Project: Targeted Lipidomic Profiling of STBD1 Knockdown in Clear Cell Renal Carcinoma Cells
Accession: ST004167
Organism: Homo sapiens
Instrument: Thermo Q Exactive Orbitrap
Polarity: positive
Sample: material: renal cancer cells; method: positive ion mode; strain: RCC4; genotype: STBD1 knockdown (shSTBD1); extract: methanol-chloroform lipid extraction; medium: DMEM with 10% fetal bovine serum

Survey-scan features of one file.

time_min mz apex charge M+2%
12.38 876.649 5.2e4 1 -
12.38 272.970 3.2e4 - -
12.40 873.268 2.6e5 1 68
12.40 670.612 1.5e5 - -
12.40 648.630 1.3e5 - -
12.40 635.682 1.1e5 1 -
12.40 649.633 9.5e4 - -
12.40 860.696 4.0e4 - -
12.40 640.624 4.0e4 - -
12.40 653.548 3.0e4 - -
12.43 634.614 3.3e5 1 -
12.43 616.604 3.2e5 1 -
12.43 672.570 4.8e4 - -
12.43 901.669 4.8e4 - -
12.43 239.225 4.1e4 - -
12.43 814.689 3.0e4 - -
12.43 261.131 2.6e4 - -
12.46 846.679 5.5e5 1 15
12.46 824.699 2.0e5 1 -
12.46 779.511 1.2e5 1 -
12.46 695.561 1.1e5 1 -
12.46 806.687 7.4e4 - -
12.46 711.534 2.8e4 - -
12.46 414.270 2.4e4 - -
12.49 630.581 2.0e5 1 -
12.49 651.533 9.1e4 - -
12.49 590.588 7.4e4 - -
12.49 608.599 5.5e4 - -
12.49 638.586 4.8e4 - -
12.51 798.683 6.0e5 1 13
12.51 669.544 1.6e5 1 -
12.51 1001.771 9.7e4 - -
12.51 671.615 5.3e4 - -
12.51 440.217 3.5e4 - -
12.54 679.586 6.7e5 1 -
12.54 758.607 4.6e5 1 -
12.54 852.691 2.7e5 1 19
12.54 780.672 2.5e5 1 17
12.54 776.653 1.9e5 1 -
12.54 830.710 1.7e5 1 -
12.54 1022.749 1.3e5 1 -
12.54 780.589 1.3e5 1 -
12.54 802.571 7.9e4 1 -
12.54 836.640 7.7e4 - -
12.54 618.619 6.6e4 - -
12.54 668.656 6.6e4 - -
12.54 639.593 6.3e4 1 -
12.54 944.712 3.3e4 1 -
12.54 870.559 2.6e4 - -
12.57 682.613 7.3e4 1 -
12.57 737.548 3.8e4 - -
12.60 956.741 6.2e5 1 20
12.60 632.635 4.9e5 1 -
12.60 802.669 3.1e5 1 14
12.60 1064.721 2.7e5 1 24
12.60 650.645 2.5e5 1 -
12.60 1054.692 2.0e5 1 43
12.60 721.572 1.8e5 1 -
12.60 1058.702 6.1e4 - -
12.60 824.650 6.0e4 1 -
12.60 716.620 5.6e4 - -
12.60 1081.711 5.4e4 - -
12.60 798.636 4.6e4 1 -
12.60 1200.697 4.0e4 - -
12.60 878.701 3.2e4 - -
12.60 811.603 2.4e4 - -
12.63 406.329 2.6e5 - -
12.63 656.596 2.4e5 - -
12.63 663.713 2.2e5 1 -
12.63 508.546 1.1e5 1 -
12.63 705.602 9.9e4 - -
12.63 616.604 6.5e4 - -
12.63 537.523 4.6e4 - -
12.63 350.267 4.6e4 - -
12.65 603.533 5.3e5 1 -
12.65 1174.056 1.4e5 - -
12.65 828.684 6.9e4 - -
12.68 720.735 2.6e5 1 -
12.68 1138.820 2.3e5 1 27
12.68 619.612 2.2e5 1 -
12.68 1160.802 2.0e5 1 -
12.68 706.719 1.0e5 - -
12.68 621.666 4.6e4 1 -
12.71 635.502 5.2e5 1 11
12.71 687.514 3.8e5 1 13
12.71 679.563 3.2e5 1 -
12.71 579.536 2.8e5 1 -
12.71 226.951 2.2e5 - -
12.71 614.572 1.6e5 1 -
12.71 653.548 1.5e5 1 -
12.71 677.486 1.3e5 1 31
12.71 1200.072 1.0e5 1 -
12.71 646.611 9.4e4 1 -
12.71 216.923 8.8e4 - -
12.71 681.500 8.6e4 1 -
12.71 784.622 8.2e4 1 -
12.71 782.604 8.0e4 1 -
12.71 749.486 7.9e4 1 -
12.71 755.503 6.6e4 - -
12.71 652.659 6.4e4 - -
12.71 703.626 6.3e4 1 -
12.71 430.914 6.1e4 - -
12.71 424.897 6.0e4 - -
12.71 420.885 5.3e4 - -
12.71 704.506 4.7e4 1 -
12.71 352.898 4.5e4 - -
12.71 817.473 4.4e4 - -
12.71 377.326 3.6e4 - -
12.71 356.910 3.4e4 - -
12.71 1226.084 3.1e4 - -
12.71 488.873 3.0e4 - -
12.71 734.606 3.0e4 - -
12.71 243.942 2.7e4 - -
12.71 410.857 2.6e4 - -
12.71 778.660 2.4e4 - -
12.73 760.622 2.7e5 1 15
12.73 288.922 2.1e5 - -
12.73 1242.083 2.0e5 1 34
12.73 841.717 1.3e5 1 16
12.73 640.588 1.3e5 1 -
12.73 874.654 9.4e4 1 79
12.73 629.548 7.8e4 1 -
12.73 750.408 5.5e4 - -
12.73 460.270 4.7e4 - -
12.73 804.586 3.5e4 1 -
12.73 436.445 3.5e4 - -
12.73 342.309 3.1e4 - -
12.73 806.604 3.0e4 - -
12.73 414.868 2.8e4 - -
12.73 281.211 2.8e4 - -
12.76 829.685 4.4e4 - -
12.76 850.670 4.1e4 - -
12.76 438.197 3.0e4 - -
12.76 897.642 2.4e4 - -
12.79 671.559 6.9e5 1 12
12.79 661.517 4.1e5 1 13
12.79 1268.099 1.4e5 1 40
12.79 713.531 9.1e4 1 -
12.79 721.597 8.6e4 1 -
12.79 339.290 6.3e4 - -
12.79 666.604 6.1e4 1 -
12.79 703.502 5.7e4 - -
12.79 605.552 4.1e4 - -
12.79 898.634 3.1e4 - -
12.81 870.696 5.6e5 1 19
12.81 838.686 3.2e5 1 7
12.81 848.694 1.8e5 1 -
12.81 658.612 1.5e5 - -
12.81 636.630 1.4e5 1 -
12.81 905.671 1.1e5 1 -
12.81 818.664 7.0e4 - -
12.81 826.715 6.4e4 - -
12.81 920.710 6.0e4 1 -
12.81 688.540 3.3e4 - -
12.81 963.629 2.4e4 - -
12.84 892.678 8.8e4 1 -
12.84 772.275 7.9e4 1 -
12.84 866.661 6.2e4 1 -
12.84 973.658 4.1e4 1 -
12.87 655.687 1.2e5 1 -
12.87 617.599 5.8e4 - -
12.87 632.596 3.2e4 - -
12.87 610.615 3.1e4 - -
12.90 822.678 4.3e5 1 14
12.90 800.699 1.6e5 - -
12.90 717.647 7.9e4 - -
12.90 453.168 2.4e4 - -
12.92 844.681 3.6e5 1 -
12.92 894.692 4.8e4 1 -
12.95 976.766 6.2e5 1 20
12.95 998.748 4.6e5 1 17
12.95 735.734 4.2e5 1 -
12.95 652.661 1.7e5 1 -
12.95 738.599 1.4e5 - -
12.95 612.609 1.0e5 - -
12.95 728.570 1.0e5 - -
12.95 647.645 7.7e4 - -
12.95 773.655 6.3e4 - -
12.95 699.714 6.0e4 - -
12.95 730.570 5.6e4 - -
12.95 819.667 4.5e4 - -
12.98 692.667 6.0e5 1 14
12.98 749.750 5.6e5 1 -
12.98 838.716 4.4e5 1 16
12.98 706.682 3.6e5 1 -
12.98 820.703 1.9e5 1 -
12.98 654.615 1.2e5 1 -
12.98 721.718 1.2e5 1 -
12.98 679.585 1.0e5 - -
12.98 267.232 3.6e4 - -
12.98 243.123 3.1e4 - -
13.00 828.648 6.3e5 1 16
13.00 1292.219 5.6e5 1 -
13.00 628.600 7.4e4 - -
13.00 658.611 6.8e4 - -
13.00 872.611 5.9e4 1 -
13.00 432.238 3.2e4 - -
13.00 243.159 3.1e4 - -
13.00 453.398 2.9e4 - -
13.00 863.877 2.8e4 - -
